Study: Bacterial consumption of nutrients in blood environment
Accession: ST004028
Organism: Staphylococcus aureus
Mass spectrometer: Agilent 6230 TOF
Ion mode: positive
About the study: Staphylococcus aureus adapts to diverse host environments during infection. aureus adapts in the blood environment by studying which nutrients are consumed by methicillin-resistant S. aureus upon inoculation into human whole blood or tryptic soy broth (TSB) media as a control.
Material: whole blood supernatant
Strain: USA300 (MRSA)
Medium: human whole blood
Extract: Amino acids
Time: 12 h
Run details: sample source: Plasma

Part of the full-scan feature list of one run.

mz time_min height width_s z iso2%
276.096 19.72 8.3e3 16 - -
224.107 19.72 7.3e3 27 - -
232.151 19.74 8.3e3 17 - -
277.110 19.76 9.1e3 18 - -
192.081 19.77 9.9e3 6 - -
315.025 19.77 8.8e3 32 - -
323.159 19.77 7.6e3 7 - -
204.028 19.77 6.5e3 6 - -
322.188 19.79 1.8e4 10 - -
305.113 19.79 1.2e4 47 - -
236.107 19.79 9.4e3 10 - -
219.139 19.81 7.5e3 21 - -
252.991 19.81 7.2e3 50 - -
216.088 19.82 8.3e3 11 - -
212.103 19.82 7.4e3 9 - -
256.111 19.82 6.6e3 13 - -
263.092 19.84 2.0e4 315 - -
223.100 19.84 1.9e4 252 - -
159.006 19.84 1.4e4 20 - -
112.551 19.84 1.1e4 8 - -
337.057 19.84 9.8e3 7 - -
175.031 19.84 7.4e3 22 - -
218.142 19.84 6.5e3 13 - -
307.126 19.86 1.3e4 64 - -
172.087 19.86 9.9e3 20 - -
232.107 19.87 1.5e4 10 - -
235.104 19.87 1.3e4 26 - -
229.054 19.89 1.7e4 227 - -
233.077 19.89 1.5e4 6 - -
104.060 19.89 7.9e3 13 - -
325.155 19.89 6.6e3 5 - -
153.074 19.91 9.0e3 46 - -
362.976 19.91 6.6e3 8 - -
296.156 19.92 7.6e3 8 - -
241.097 19.94 3.4e4 19 - -
293.130 19.94 1.9e4 37 - -
297.152 19.94 1.1e4 13 - -
327.145 19.94 1.0e4 23 - -
302.972 19.94 7.8e3 12 - -
127.046 19.97 3.3e4 16 - -
